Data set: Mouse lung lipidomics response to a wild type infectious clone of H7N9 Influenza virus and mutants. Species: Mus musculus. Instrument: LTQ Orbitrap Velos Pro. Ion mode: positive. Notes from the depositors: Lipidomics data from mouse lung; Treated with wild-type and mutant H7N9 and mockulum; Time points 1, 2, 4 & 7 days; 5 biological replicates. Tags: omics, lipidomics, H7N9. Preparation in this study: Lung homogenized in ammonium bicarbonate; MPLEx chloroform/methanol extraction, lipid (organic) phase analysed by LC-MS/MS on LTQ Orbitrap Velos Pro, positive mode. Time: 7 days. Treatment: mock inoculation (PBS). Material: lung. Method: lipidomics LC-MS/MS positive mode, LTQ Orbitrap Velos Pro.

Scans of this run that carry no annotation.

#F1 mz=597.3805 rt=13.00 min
n|mz|I
1|356.3546|22
2|454.4940|34
3|476.2711|42
4|497.1063|43
5|508.4041|33
6|519.3144|35
7|524.2037|31
8|534.3723|97
9|539.2476|43
10|541.3464|67
11|552.4030|100
12|553.3492|69
13|579.3599|91
14|580.2099|44

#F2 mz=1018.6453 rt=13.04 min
n|mz|I
1|404.2632|18
2|531.3168|81
3|532.2332|100
4|533.1144|21
5|787.3588|31
6|858.6281|34
7|878.6719|29
8|897.5908|56
9|930.8590|27
10|980.4956|18
11|1000.4058|34
12|1001.7289|17
13|1009.2810|35
14|1018.6310|67

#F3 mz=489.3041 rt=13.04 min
n|mz|I
1|133.0853|4
2|265.0527|3
3|277.2132|3
4|278.2197|2
5|319.1071|7
6|320.1128|24
7|321.1161|19
8|375.1711|11
9|376.1754|55
10|377.1785|100
11|432.2374|3
12|433.2402|11

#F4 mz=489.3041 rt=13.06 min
n|mz|I
1|376.2068|6
2|377.2462|11
3|431.2738|3
4|432.2802|29
5|433.2702|100
6|434.1543|3
7|472.3719|7

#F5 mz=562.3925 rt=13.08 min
n|mz|I
1|309.1568|8
2|318.1601|9
3|329.1509|7
4|383.3223|8
5|396.1806|7
6|431.3954|7
7|475.1633|14
8|487.3067|24
9|499.3608|28
10|516.5232|20
11|517.4059|100
12|518.2646|9
13|543.8870|7
14|544.5405|26

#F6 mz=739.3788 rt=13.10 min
n|mz|I
1|195.0228|31
2|385.2498|38
3|545.4387|97
4|554.5981|100
5|555.7789|33
6|634.2206|48
7|641.5468|35
8|676.8774|42
9|679.4028|48
10|681.0234|45
11|694.5386|34
12|703.5017|33
13|721.3402|82
14|722.3903|52

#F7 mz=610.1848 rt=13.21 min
n|mz|I
1|149.0450|18
2|167.0556|4
3|221.0845|27
4|225.0426|3
5|239.0952|14
6|266.9989|4
7|281.0514|13
8|285.0100|30
9|299.0622|22
10|344.9766|5
11|355.0702|100
12|400.9851|13
13|415.0372|11
14|418.9958|6

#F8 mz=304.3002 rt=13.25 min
n|mz|I
1|91.0796|7
2|113.1119|21
3|169.1822|7
4|185.1793|8
5|212.2588|28
6|227.1843|15
7|241.1660|40
8|244.0424|9
9|246.0226|10
10|247.0284|19
11|259.2338|66
12|262.1881|15
13|269.1581|8
14|287.2099|100

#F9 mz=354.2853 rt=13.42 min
n|mz|I
1|103.0387|100
2|175.0292|74
3|267.0280|4
4|309.0945|6
5|336.2510|13
6|337.1822|41

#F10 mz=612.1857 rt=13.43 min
n|mz|I
1|149.0449|24
2|221.0843|31
3|223.0811|14
4|239.0943|12
5|279.1143|12
6|285.0100|32
7|287.0072|22
8|299.0622|17
9|301.0597|15
10|355.0699|56
11|356.0706|40
12|357.0679|100
13|402.9839|15
14|417.0358|13

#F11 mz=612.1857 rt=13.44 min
n|mz|I
1|280.8943|2
2|283.0823|3
3|355.0643|32
4|356.0823|23
5|357.0570|57
6|372.1250|2
7|373.2351|3
8|549.5621|6
9|556.3552|3
10|567.5920|6
11|579.2097|7
12|593.6427|3
13|595.1438|100

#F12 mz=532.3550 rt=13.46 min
n|mz|I
1|319.1100|4
2|375.1725|100
3|431.2351|79
4|487.2975|27
5|532.3554|5

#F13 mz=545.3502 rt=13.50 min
n|mz|I
1|420.3606|24
2|447.3441|13
3|463.4622|22
4|464.4431|26
5|482.3933|64
6|483.2979|17
7|485.3423|36
8|487.1533|51
9|499.8034|14
10|500.4289|58
11|510.4551|16
12|511.4231|12
13|527.3208|100
14|528.2891|18

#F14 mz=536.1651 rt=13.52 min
n|mz|I
1|147.0656|5
2|149.0449|68
3|167.0554|15
4|221.0844|12
5|223.0634|7
6|225.0424|7
7|239.0950|6
8|281.0513|74
9|299.0620|100
10|326.9655|8
11|341.0177|9
12|344.9764|36
13|359.0290|14
14|415.0367|19

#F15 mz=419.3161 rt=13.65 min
n|mz|I
1|127.1437|68
2|149.0473|20
3|261.2005|4
4|275.0818|100
5|293.1982|34
6|345.0924|5
7|356.2206|6
8|376.9490|6
9|383.0171|7
10|387.1937|4
11|401.2302|37
12|402.0698|6
13|403.0971|4
14|410.9267|6

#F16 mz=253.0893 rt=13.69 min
n|mz|I
1|111.1047|5
2|153.0928|3
3|169.0482|4
4|174.9538|3
5|177.1666|7
6|192.9975|9
7|195.0300|25
8|197.1040|20
9|207.2216|12
10|209.0592|4
11|211.0534|64
12|211.9111|3
13|217.2430|18
14|235.1605|100

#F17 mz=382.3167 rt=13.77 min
n|mz|I
1|99.0008|2
2|103.0419|100
3|119.0918|3
4|175.0416|39
5|301.0560|3
6|319.2640|4
7|329.2894|2
8|336.3179|4
9|337.2487|55
10|338.1421|3
11|346.2754|4
12|347.3314|3
13|364.1574|20
14|365.2160|7

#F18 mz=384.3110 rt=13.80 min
n|mz|I
1|103.1091|25
2|175.0388|23
3|227.0806|27
4|271.1894|4
5|272.1810|4
6|321.2069|8
7|324.1477|3
8|324.8430|3
9|337.1068|21
10|338.1273|5
11|339.2344|100
12|339.8845|7
13|366.2533|9
14|367.1984|11

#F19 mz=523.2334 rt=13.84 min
n|mz|I
1|282.1350|12
2|425.0644|16
3|447.2940|10
4|460.1375|37
5|463.2715|15
6|465.3206|14
7|477.5777|20
8|478.4296|32
9|479.3110|9
10|480.0219|11
11|482.3445|10
12|487.4973|11
13|504.2811|39
14|505.3776|100

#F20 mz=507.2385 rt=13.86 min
n|mz|I
1|407.1332|7
2|417.3202|5
3|421.3740|12
4|427.4818|8
5|445.3805|17
6|448.1580|4
7|453.2956|100
8|463.1746|50
9|463.8242|5
10|471.7877|6
11|489.4914|9
12|490.3391|25
13|491.3813|28
14|499.5426|5

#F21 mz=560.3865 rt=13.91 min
n|mz|I
1|175.0260|20
2|241.1462|19
3|275.1040|22
4|321.2243|19
5|430.1061|24
6|441.4569|18
7|479.3405|59
8|487.3183|49
9|497.3181|46
10|515.3290|100
11|516.4359|20
12|530.5141|21
13|542.4871|100
14|551.2866|17

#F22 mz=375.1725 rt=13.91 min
n|mz|I
1|263.0471|51
2|319.1099|100
3|375.1727|52

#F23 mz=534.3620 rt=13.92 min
n|mz|I
1|119.0298|2
2|150.0316|2
3|264.9373|3
4|272.7678|2
5|320.1133|6
6|321.1169|3
7|375.1709|17
8|376.1755|75
9|377.1787|100
10|432.2380|27
11|433.2411|64
12|489.3044|18
13|522.7299|2
14|534.3605|3

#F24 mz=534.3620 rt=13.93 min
n|mz|I
1|432.2497|10
2|433.2610|18
3|488.3441|27
4|489.3138|100
5|490.1783|2

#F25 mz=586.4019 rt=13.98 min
n|mz|I
1|431.2289|13
2|487.2633|100
3|488.3639|4
4|505.3825|4
5|512.5743|3
6|523.3277|10
7|526.2728|22
8|528.4467|3
9|530.1982|3
10|541.3844|12
11|545.2659|7
12|551.3680|3
13|568.3691|8
14|569.4000|26

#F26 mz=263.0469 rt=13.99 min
n|mz|I
1|135.0949|10
2|149.1493|4
3|165.1521|6
4|167.0264|10
5|192.1856|8
6|203.2595|4
7|207.1898|11
8|217.0766|6
9|220.0763|5
10|221.1557|8
11|221.9742|10
12|235.1459|5
13|245.1388|100
14|246.2640|8

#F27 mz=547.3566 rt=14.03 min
n|mz|I
1|362.2484|4
2|405.3448|5
3|406.4785|3
4|431.3114|5
5|432.3059|5
6|441.3177|4
7|446.2876|3
8|487.2527|53
9|488.2671|19
10|501.3847|9
11|502.2763|100
12|528.3769|5
13|529.3924|68
14|530.3506|90

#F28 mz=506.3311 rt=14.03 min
n|mz|I
1|109.8471|5
2|130.8851|4
3|155.0114|8
4|164.2107|4
5|210.1391|5
6|222.0857|5
7|316.0328|5
8|373.1223|4
9|375.1754|8
10|376.1752|50
11|377.1791|83
12|432.2381|32
13|433.2410|100
14|489.3041|65

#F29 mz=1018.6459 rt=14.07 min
n|mz|I
1|227.2765|3
2|531.3564|75
3|532.3577|100
4|533.3513|2
5|535.2400|5
6|590.6231|3
7|642.3790|5
8|705.9805|7
9|811.4089|3
10|843.5428|2
11|929.3503|8
12|963.7590|3
13|984.6880|10

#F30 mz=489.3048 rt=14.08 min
n|mz|I
1|319.1094|8
2|320.1134|18
3|321.1156|20
4|375.1754|7
5|376.1758|61
6|377.1786|100
7|429.2064|2
8|431.2209|3
9|432.2308|3
10|433.2430|9

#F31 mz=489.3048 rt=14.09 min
n|mz|I
1|376.1987|7
2|377.1865|10
3|431.2419|3
4|432.2953|34
5|433.2346|100
6|433.8657|5

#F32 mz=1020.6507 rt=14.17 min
n|mz|I
1|457.3784|27
2|531.3213|58
3|532.4609|26
4|533.3356|60
5|534.3195|52
6|771.8962|25
7|851.7227|30
8|880.0143|22
9|899.7307|28
10|946.6766|29
11|960.9060|24
12|964.8289|30
13|984.8292|30
14|1002.8047|100

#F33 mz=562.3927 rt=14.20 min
n|mz|I
1|266.2583|4
2|431.2559|13
3|461.2786|7
4|475.3220|4
5|487.3059|100
6|488.2594|6
7|499.4438|5
8|503.6616|5
9|505.3456|7
10|506.3288|16
11|517.3682|46
12|544.3961|11
13|545.3318|20
14|553.9682|7

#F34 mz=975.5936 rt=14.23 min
n|mz|I
1|263.0608|11
2|319.1024|19
3|320.1376|9
4|375.2390|62
5|376.1775|67
6|377.1644|23
7|431.2658|53
8|432.2476|50
9|433.2493|39
10|487.3182|66
11|488.2467|100
12|489.2433|76
13|915.3145|12
14|919.5212|9

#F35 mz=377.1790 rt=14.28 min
n|mz|I
1|135.0800|3
2|263.0466|9
3|264.0500|34
4|265.0521|43
5|319.1096|3
6|320.1128|38
7|321.1153|100
8|377.1786|51

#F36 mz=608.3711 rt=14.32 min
n|mz|I
1|267.2782|30
2|472.2489|31
3|507.3852|24
4|509.6070|17
5|510.5426|23
6|545.5974|26
7|548.4573|23
8|549.3018|31
9|550.3785|30
10|553.1399|18
11|563.2632|36
12|573.4413|20
13|590.4454|49
14|591.3441|100

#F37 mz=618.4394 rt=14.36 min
n|mz|I
1|291.2548|7
2|335.3153|5
3|447.3887|6
4|488.4684|3
5|519.3751|4
6|537.5018|4
7|546.4841|3
8|555.4742|7
9|559.6790|3
10|560.4777|19
11|573.3887|100
12|574.5499|3
13|600.4036|14
14|601.3512|4

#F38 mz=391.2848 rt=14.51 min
n|mz|I
1|113.0885|33
2|148.9762|100
3|167.0020|18
4|261.0605|25
5|278.2109|5
6|279.1455|100
7|331.1690|4
8|335.1334|8
9|346.2584|5
10|373.3006|7
11|374.3023|3

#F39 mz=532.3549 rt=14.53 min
n|mz|I
1|319.1095|4
2|375.1726|100
3|431.2350|78
4|487.2976|28
5|532.3553|5

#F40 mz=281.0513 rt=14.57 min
n|mz|I
1|104.9850|4
2|135.1425|4
3|149.1207|4
4|165.1283|4
5|193.2013|4
6|207.1275|4
7|221.0535|42
8|223.1660|7
9|235.2521|11
10|236.0622|4
11|245.1921|19
12|262.1135|7
13|263.2209|100
14|264.1378|5

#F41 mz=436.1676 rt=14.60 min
n|mz|I
1|297.0983|3
2|298.0548|3
3|299.0882|17
4|373.0893|8
5|390.2164|17
6|391.1432|100

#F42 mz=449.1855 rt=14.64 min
n|mz|I
1|98.9844|14
2|117.0103|98
3|118.0135|23
4|137.0000|60
5|147.0207|43
6|155.0105|100
7|165.0313|19
8|193.0262|35
9|211.0371|27
10|243.0185|63
11|244.0221|28
12|313.2738|23
13|314.2773|33
14|418.1621|16

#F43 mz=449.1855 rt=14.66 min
n|mz|I
1|147.0079|7
2|148.0205|3
3|154.9903|2
4|165.0872|2
5|213.0346|2
6|243.0110|100
7|244.0199|44
8|313.2777|26
9|314.2837|22
10|405.2544|16
11|417.3401|2
12|418.1889|30
13|432.4625|4
14|433.2908|3

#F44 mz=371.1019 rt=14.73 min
n|mz|I
1|116.9682|23
2|159.0225|4
3|192.8978|2
4|195.0361|100
5|215.0833|7
6|266.9991|3
7|268.9501|8
8|285.0101|27
9|301.1224|5
10|310.9970|7
11|329.0078|5
12|353.0438|2
13|355.0703|14

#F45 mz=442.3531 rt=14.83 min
n|mz|I
1|145.0186|9
2|221.1766|6
3|239.2606|18
4|263.2416|5
5|270.1667|7
6|271.1010|15
7|281.2230|4
8|365.3850|6
9|379.2957|12
10|383.3238|16
11|397.2724|66
12|424.2539|13
13|425.2963|6
14|442.3556|100

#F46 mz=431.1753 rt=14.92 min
n|mz|I
1|159.0378|5
2|208.9927|3
3|215.0943|9
4|241.1759|9
5|243.0139|7
6|271.1572|26
7|279.0545|12
8|318.9113|35
9|320.8495|34
10|335.1761|77
11|342.9694|10
12|353.1616|7
13|375.0806|100
14|413.1197|7

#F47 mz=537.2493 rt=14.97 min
n|mz|I
1|149.0450|86
2|150.0436|21
3|167.0555|22
4|281.0515|81
5|282.0517|74
6|299.0621|100
7|300.0626|100
8|344.9765|23
9|345.9773|34
10|360.0288|21
11|415.0378|19
12|416.0369|65
13|419.8536|21
14|478.8646|15

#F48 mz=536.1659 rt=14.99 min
n|mz|I
1|149.0450|63
2|167.0555|14
3|184.0734|9
4|221.0841|11
5|223.0634|10
6|225.0426|5
7|239.0949|6
8|281.0514|73
9|299.0620|100
10|326.9659|7
11|341.0184|9
12|344.9767|27
13|359.0288|13
14|415.0369|33

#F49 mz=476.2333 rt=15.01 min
n|mz|I
1|100.1121|42
2|124.9996|11
3|148.1797|9
4|155.0106|21
5|180.8922|9
6|205.9663|9
7|375.1153|13
8|417.2412|48
9|431.1740|100
10|461.7232|9

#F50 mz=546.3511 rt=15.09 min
n|mz|I
1|184.0171|6
2|185.0031|3
3|361.3508|2
4|441.2785|3
5|485.2436|6
6|486.2783|3
7|501.1567|30
8|528.4010|53
9|529.3961|100

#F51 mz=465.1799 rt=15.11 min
n|mz|I
1|255.1258|5
2|331.1793|4
3|377.1087|3
4|387.1780|71
5|388.0522|3
6|409.0974|22
7|420.3358|4
8|433.1650|100
9|434.1616|2
10|447.3192|5
11|448.2046|6

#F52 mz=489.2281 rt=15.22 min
n|mz|I
1|401.0850|34
2|404.6670|18
3|408.4744|26
4|426.2930|66
5|429.2938|43
6|431.3018|43
7|432.3348|73
8|433.2398|100
9|443.5142|69
10|444.3474|77
11|445.3265|18
12|453.4243|18
13|471.4162|76
14|472.4152|58

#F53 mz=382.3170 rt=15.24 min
n|mz|I
1|103.0592|100
2|153.1650|3
3|175.0972|46
4|277.2648|5
5|319.3186|3
6|322.1118|4
7|324.1693|3
8|336.3888|7
9|337.2562|26
10|346.3627|5
11|347.3783|3
12|352.1632|4
13|364.3874|23
14|365.3575|12

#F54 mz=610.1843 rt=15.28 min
n|mz|I
1|149.0448|38
2|167.0553|11
3|184.0731|27
4|221.0841|49
5|225.0432|6
6|239.0947|27
7|266.9991|12
8|281.0513|30
9|285.0097|100
10|299.0616|43
11|344.9756|15
12|355.0698|75
13|400.9845|25
14|418.9958|13

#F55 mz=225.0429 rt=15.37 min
n|mz|I
1|109.1214|3
2|111.1270|3
3|119.1079|2
4|125.1006|2
5|141.1096|3
6|155.1407|4
7|179.1438|23
8|183.2347|21
9|189.2224|11
10|197.1051|11
11|206.1669|3
12|207.2442|67
13|208.9902|100
14|211.0504|3

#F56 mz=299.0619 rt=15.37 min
n|mz|I
1|100.9921|24
2|111.0438|41
3|157.1578|21
4|197.8029|21
5|199.0727|34
6|226.9584|23
7|233.2273|23
8|238.9518|22
9|249.0350|36
10|253.1608|26
11|265.0178|22
12|268.2636|100
13|269.8336|23
14|294.8168|30

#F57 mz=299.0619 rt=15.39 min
n|mz|I
1|199.1024|5
2|239.2162|5
3|253.2177|3
4|254.2216|2
5|257.9175|3
6|263.1806|6
7|268.3129|4
8|281.3401|21
9|282.1550|7
10|283.0256|100

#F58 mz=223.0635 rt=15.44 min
n|mz|I
1|161.1298|2
2|163.0746|7
3|177.0972|17
4|177.9559|4
5|179.0486|2
6|187.2133|2
7|205.1205|23
8|206.9792|100
9|209.1042|6

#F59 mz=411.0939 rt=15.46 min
n|mz|I
1|216.9980|46
2|310.9561|15
3|347.2515|17
4|348.2523|15
5|349.2802|10
6|351.2784|12
7|353.0779|18
8|362.9539|11
9|366.2776|20
10|369.1498|79
11|375.2567|14
12|392.4541|31
13|393.2299|100
14|394.2993|51

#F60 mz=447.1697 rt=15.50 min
n|mz|I
1|141.0697|19
2|158.9456|5
3|176.9398|5
4|215.0884|10
5|223.0276|9
6|258.9838|17
7|271.1709|22
8|279.0617|22
9|289.1491|29
10|307.2254|8
11|335.1154|100
12|391.1309|92
13|429.3748|8
14|431.0490|29
